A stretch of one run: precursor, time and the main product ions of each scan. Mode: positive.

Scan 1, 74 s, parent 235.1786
++++ (>50%): m/z 235.1763
+++ (20-50%): m/z 125.0342
++ (5-20%): m/z 88.0366 / 120.0783 / 175.1516 / 181.0838 / 193.1093 / 217.1049 / 225.0647 / 230.9707

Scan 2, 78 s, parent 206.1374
++++ (>50%): m/z 188.0697 / 206.1350
+++ (20-50%): m/z 189.0739
++ (5-20%): m/z 118.0639 / 144.0803 / 170.1126 / 181.9886 / 188.1420 / 190.0780 / 191.0939

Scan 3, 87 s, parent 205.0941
++++ (>50%): m/z 188.0703
+++ (20-50%): m/z 189.0712
++ (5-20%): m/z 122.0591 / 146.0631 / 159.0875 / 181.9588
+ (<5%): m/z 118.0610 / 132.8528 / 142.0618

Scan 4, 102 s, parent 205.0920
++++ (>50%): m/z 188.0685
++ (5-20%): m/z 146.0583 / 189.0752 / 205.0939
+ (<5%): m/z 118.0667 / 144.0758 / 147.1098 / 159.0943 / 164.9696 / 165.1100

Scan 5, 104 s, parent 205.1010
++++ (>50%): m/z 188.0681
++ (5-20%): m/z 146.0642 / 159.0911 / 170.0664 / 189.0721
+ (<5%): m/z 118.0646 / 142.0594 / 144.0017 / 176.0089 / 189.0973

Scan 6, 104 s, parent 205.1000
++++ (>50%): m/z 188.0703
+++ (20-50%): m/z 146.0614 / 189.0753
++ (5-20%): m/z 159.0894
+ (<5%): m/z 118.0616 / 141.0916 / 189.1966

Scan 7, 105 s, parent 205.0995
++++ (>50%): m/z 188.0700
++ (5-20%): m/z 146.0613 / 189.0754
+ (<5%): m/z 125.0925 / 132.0824 / 144.0793 / 159.0988 / 170.0522 / 176.0085 / 181.9565

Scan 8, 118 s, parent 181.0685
++++ (>50%): m/z 181.0702
+++ (20-50%): m/z 136.0834
++ (5-20%): m/z 93.0694 / 141.9598 / 149.0608 / 162.0436
+ (<5%): m/z 121.0992

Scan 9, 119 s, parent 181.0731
++++ (>50%): m/z 181.0732
++ (5-20%): m/z 157.9796 / 159.9681 / 176.9828

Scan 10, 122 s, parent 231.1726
++++ (>50%): m/z 231.1705
+++ (20-50%): m/z 146.9634 / 189.9324
++ (5-20%): m/z 117.0778 / 177.0382 / 179.1039 / 214.1379

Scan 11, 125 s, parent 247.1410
++++ (>50%): m/z 188.0716 / 247.1447
+++ (20-50%): m/z 97.0647 / 146.0595
++ (5-20%): m/z 182.9592 / 189.0723 / 202.9644 / 213.0735 / 229.1058 / 230.0176

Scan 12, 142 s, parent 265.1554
++++ (>50%): m/z 109.0985 / 111.1182 / 149.0319 / 166.0829 / 167.1028 / 205.0829 / 219.9939 / 229.0148
+++ (20-50%): m/z 205.0156 / 253.1723

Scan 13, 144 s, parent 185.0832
++++ (>50%): m/z 185.0811
+++ (20-50%): m/z 153.0514 / 163.1112
++ (5-20%): m/z 125.0976 / 127.0348 / 151.1125 / 163.8199 / 179.9842 / 181.9475
+ (<5%): m/z 123.0439

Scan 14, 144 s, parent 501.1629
++++ (>50%): m/z 219.0548 / 225.1328 / 275.0748 / 351.1203 / 400.8490 / 473.3138
+++ (20-50%): m/z 282.1068 / 295.8852 / 318.8261 / 359.0901

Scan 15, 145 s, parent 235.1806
++++ (>50%): m/z 235.1828
++ (5-20%): m/z 86.0973 / 207.0518
+ (<5%): m/z 110.9768 / 125.0339 / 217.1071

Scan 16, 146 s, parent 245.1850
++++ (>50%): m/z 245.1826
+++ (20-50%): m/z 86.0964
++ (5-20%): m/z 87.0974 / 155.1161 / 161.0616 / 162.1025 / 197.1319 / 200.1770 / 211.1239 / 229.1521

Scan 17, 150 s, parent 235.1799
++++ (>50%): m/z 235.1793
+++ (20-50%): m/z 86.0974

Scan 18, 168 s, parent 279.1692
++++ (>50%): m/z 279.1665
+++ (20-50%): m/z 120.0820 / 166.0827
++ (5-20%): m/z 86.1003 / 115.0719 / 121.0848 / 198.0861 / 203.1155 / 251.0877 / 252.0345

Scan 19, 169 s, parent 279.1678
++++ (>50%): m/z 86.0943 / 110.9769 / 120.0821 / 131.0459 / 201.1298
+++ (20-50%): m/z 109.0671 / 166.0740 / 205.0940 / 227.0681 / 258.0824

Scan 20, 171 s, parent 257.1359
++++ (>50%): m/z 257.1357
++ (5-20%): m/z 89.0592 / 121.9849 / 174.1234 / 181.0856 / 233.9914 / 239.2109 / 239.2364 / 252.9514

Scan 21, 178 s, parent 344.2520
++++ (>50%): m/z 227.1755
+++ (20-50%): m/z 181.0472 / 199.0040 / 199.1830 / 208.9724 / 213.1572 / 283.1533 / 342.2450
++ (5-20%): m/z 144.1453 / 248.0865

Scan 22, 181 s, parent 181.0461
++++ (>50%): m/z 181.0499
++ (5-20%): m/z 125.0570 / 136.1094 / 149.0315 / 162.9406 / 165.0696
+ (<5%): m/z 152.8857

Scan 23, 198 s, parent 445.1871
++++ (>50%): m/z 445.1838
++ (5-20%): m/z 159.0607 / 197.0843 / 219.0403 / 285.2106 / 327.1173 / 331.1915 / 399.2287 / 407.1848 / 443.1253

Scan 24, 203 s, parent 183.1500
++++ (>50%): m/z 156.1360 / 183.1525
+++ (20-50%): m/z 141.9568
++ (5-20%): m/z 113.9603 / 159.9664

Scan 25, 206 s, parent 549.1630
++++ (>50%): m/z 549.1574
+++ (20-50%): m/z 345.0963
++ (5-20%): m/z 181.0503 / 188.0364 / 191.0685 / 220.0323 / 286.0874 / 301.9056 / 420.0507 / 459.0973

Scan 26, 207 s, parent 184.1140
++++ (>50%): m/z 184.1160
+++ (20-50%): m/z 161.1003
++ (5-20%): m/z 115.9762 / 131.9783 / 156.1377 / 162.1012 / 178.9798 / 179.0955 / 180.0234 / 181.1224

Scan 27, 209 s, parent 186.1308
++++ (>50%): m/z 163.1163 / 181.1263 / 186.1310
++ (5-20%): m/z 79.0242 / 127.1107 / 139.0450 / 161.9988 / 164.1123 / 182.1275

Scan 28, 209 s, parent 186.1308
++++ (>50%): m/z 163.1143 / 186.1340
+++ (20-50%): m/z 181.1231
++ (5-20%): m/z 121.0641 / 127.0953 / 139.0754 / 141.0880 / 145.1025 / 164.1155 / 167.1094

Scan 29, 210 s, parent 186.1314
++++ (>50%): m/z 163.1151
+++ (20-50%): m/z 181.1250
++ (5-20%): m/z 99.0608 / 145.0823 / 145.0964 / 146.9634 / 163.0083 / 164.1120 / 180.1126 / 186.1334

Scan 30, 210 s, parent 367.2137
++++ (>50%): m/z 109.0406 / 181.0586 / 195.0177 / 245.0794 / 251.1245 / 265.1488 / 349.1984 / 365.1592 / 365.1978
+++ (20-50%): m/z 233.1136

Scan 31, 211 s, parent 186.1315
++++ (>50%): m/z 163.1149 / 186.1306
+++ (20-50%): m/z 181.1283
++ (5-20%): m/z 99.0612 / 145.1041 / 151.1139 / 157.0173 / 181.9492
+ (<5%): m/z 78.0069 / 164.1136

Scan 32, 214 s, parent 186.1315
++++ (>50%): m/z 163.1139 / 186.1276
+++ (20-50%): m/z 145.1070 / 164.1180 / 181.1254
++ (5-20%): m/z 93.0347 / 99.0414 / 127.0901 / 167.1025 / 170.0515

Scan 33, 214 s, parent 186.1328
++++ (>50%): m/z 163.1143
+++ (20-50%): m/z 181.1234 / 186.1302
++ (5-20%): m/z 130.0783 / 145.1060 / 163.9400 / 169.0760 / 170.1116 / 177.0192

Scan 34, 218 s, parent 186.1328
++++ (>50%): m/z 163.1158 / 186.1301
+++ (20-50%): m/z 111.0422 / 127.0918 / 164.1183 / 181.1274
++ (5-20%): m/z 142.0861 / 145.1024 / 175.0809 / 182.1255

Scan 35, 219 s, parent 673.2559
++++ (>50%): m/z 181.0489
+++ (20-50%): m/z 151.0376 / 182.0542 / 313.0913 / 331.1685 / 343.0998
++ (5-20%): m/z 169.0528 / 199.0656 / 325.0896 / 463.3927

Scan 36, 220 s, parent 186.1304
++++ (>50%): m/z 163.1166 / 186.1318
++ (5-20%): m/z 96.0267 / 128.0930 / 145.0972 / 169.1165 / 181.1262

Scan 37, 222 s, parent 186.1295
++++ (>50%): m/z 163.1154 / 186.1314
+++ (20-50%): m/z 181.1234
++ (5-20%): m/z 121.0702 / 127.0997 / 128.0937 / 130.0888 / 145.1112 / 164.1163 / 169.0885

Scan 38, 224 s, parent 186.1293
++++ (>50%): m/z 163.1135 / 186.1302
+++ (20-50%): m/z 145.1013 / 146.1072 / 162.9987 / 164.1157 / 181.1274
++ (5-20%): m/z 127.0912 / 143.0905 / 182.1245

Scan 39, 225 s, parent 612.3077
++++ (>50%): m/z 283.1691
+++ (20-50%): m/z 295.1057 / 307.1723 / 343.1928
++ (5-20%): m/z 133.0515 / 189.1279 / 239.0982 / 301.1774 / 379.1809 / 463.2108

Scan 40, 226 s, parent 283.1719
++++ (>50%): m/z 107.0499
+++ (20-50%): m/z 189.1316 / 225.2155
++ (5-20%): m/z 97.1026 / 108.0571 / 121.0698 / 133.0625 / 148.0766 / 203.0859 / 229.0803

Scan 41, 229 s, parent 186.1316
++++ (>50%): m/z 163.1129 / 186.1280
+++ (20-50%): m/z 181.1259
++ (5-20%): m/z 77.0039 / 97.0464 / 115.0573 / 125.0579 / 141.1241 / 164.1194 / 182.1291

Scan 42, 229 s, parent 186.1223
++++ (>50%): m/z 163.1143 / 181.1258
++ (5-20%): m/z 103.0592 / 121.0723 / 145.1030 / 146.1114 / 162.0041 / 164.1189 / 181.9472 / 182.1240

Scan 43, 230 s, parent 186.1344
++++ (>50%): m/z 163.1135 / 186.1317
+++ (20-50%): m/z 181.1243
++ (5-20%): m/z 107.0538 / 118.0729 / 127.0947 / 144.1004 / 146.1125 / 164.1207 / 181.9529

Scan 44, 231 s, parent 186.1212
++++ (>50%): m/z 163.1149
+++ (20-50%): m/z 181.1265
++ (5-20%): m/z 145.1051 / 163.9422 / 164.1203
+ (<5%): m/z 102.9693 / 127.0972 / 153.0952 / 165.1206 / 181.9552

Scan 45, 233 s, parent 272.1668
++++ (>50%): m/z 167.0845 / 168.0871 / 272.1650
+++ (20-50%): m/z 88.0754 / 165.0680 / 183.0750
++ (5-20%): m/z 151.1108 / 164.0671 / 242.0387 / 266.8673

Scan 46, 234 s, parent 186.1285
++++ (>50%): m/z 163.1131 / 186.1311
+++ (20-50%): m/z 181.1231
++ (5-20%): m/z 97.0131 / 107.0521 / 123.1181 / 127.0917 / 163.9451 / 164.1169 / 182.1304

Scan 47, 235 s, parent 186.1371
++++ (>50%): m/z 163.1155
+++ (20-50%): m/z 181.1266
++ (5-20%): m/z 127.0964 / 128.0928 / 169.0798 / 169.1299 / 174.9768 / 179.1106 / 182.1248
+ (<5%): m/z 113.0293

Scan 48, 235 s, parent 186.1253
++++ (>50%): m/z 163.1160
+++ (20-50%): m/z 181.1248
++ (5-20%): m/z 75.0249 / 121.0688 / 127.0927 / 128.9509 / 145.1057 / 164.1156
+ (<5%): m/z 181.9586 / 182.1285

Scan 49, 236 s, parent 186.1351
++++ (>50%): m/z 163.1143 / 186.1313
+++ (20-50%): m/z 181.1259
++ (5-20%): m/z 89.0410 / 99.0607 / 139.0400 / 145.1018 / 164.1146
+ (<5%): m/z 118.0742 / 170.0603

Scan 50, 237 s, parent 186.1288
++++ (>50%): m/z 163.1138 / 181.1226 / 186.1299
++ (5-20%): m/z 82.0607 / 127.0750 / 127.0982 / 145.1016 / 146.1042 / 164.1110 / 182.1285

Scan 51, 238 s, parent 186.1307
++++ (>50%): m/z 163.1140 / 186.1303
+++ (20-50%): m/z 181.1228
++ (5-20%): m/z 127.0924 / 145.1010 / 164.1138 / 177.0149 / 182.1268
+ (<5%): m/z 75.0231 / 167.1377

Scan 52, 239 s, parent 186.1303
++++ (>50%): m/z 163.1134 / 186.1302
+++ (20-50%): m/z 181.1253
++ (5-20%): m/z 145.1055 / 164.1183
+ (<5%): m/z 93.0354 / 135.0832 / 157.1325 / 169.1292 / 182.1232

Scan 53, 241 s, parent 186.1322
++++ (>50%): m/z 163.1142 / 181.1230 / 186.1316
+++ (20-50%): m/z 164.1139
++ (5-20%): m/z 107.0489 / 113.0267 / 121.0638 / 127.0927 / 145.1024 / 146.9652

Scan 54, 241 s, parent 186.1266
++++ (>50%): m/z 163.1153 / 186.1284
+++ (20-50%): m/z 145.1061 / 181.1265
++ (5-20%): m/z 95.0164 / 127.0911 / 145.1445 / 146.1120 / 162.9022 / 164.1200

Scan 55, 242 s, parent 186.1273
++++ (>50%): m/z 163.1145 / 181.1236 / 186.1300
++ (5-20%): m/z 93.0342 / 107.0535 / 127.0946 / 145.1060 / 146.1071 / 164.1176 / 182.1228

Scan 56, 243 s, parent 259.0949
++++ (>50%): m/z 259.0957
++ (5-20%): m/z 154.9930 / 205.1330 / 213.9998 / 221.0703 / 253.9595

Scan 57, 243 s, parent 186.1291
++++ (>50%): m/z 163.1152 / 186.1307
+++ (20-50%): m/z 145.1039 / 181.1259
++ (5-20%): m/z 127.0975 / 164.1141 / 182.1310
+ (<5%): m/z 75.0267 / 104.0561 / 181.9568

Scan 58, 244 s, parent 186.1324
++++ (>50%): m/z 163.1153 / 186.1299
+++ (20-50%): m/z 181.1258
++ (5-20%): m/z 99.0607 / 107.0484 / 164.1144
+ (<5%): m/z 91.0529 / 97.0447 / 101.9378 / 182.1288

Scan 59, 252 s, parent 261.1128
++++ (>50%): m/z 99.0796 / 137.0943 / 189.0041 / 215.0190 / 228.8667
+++ (20-50%): m/z 215.1227 / 245.1448 / 254.9575

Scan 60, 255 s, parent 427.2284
++++ (>50%): m/z 85.0648 / 143.1088 / 179.0737 / 194.9684 / 211.0906 / 235.0832 / 239.1422 / 240.0874 / 317.2017 / 325.0854

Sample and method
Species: Homo sapiens
Mass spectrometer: maXis
Preparation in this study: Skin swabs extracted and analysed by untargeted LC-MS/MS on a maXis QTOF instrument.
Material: skin swab
Clinical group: psoriasis
Project: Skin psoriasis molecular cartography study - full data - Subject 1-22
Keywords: Skin, Psoriasis
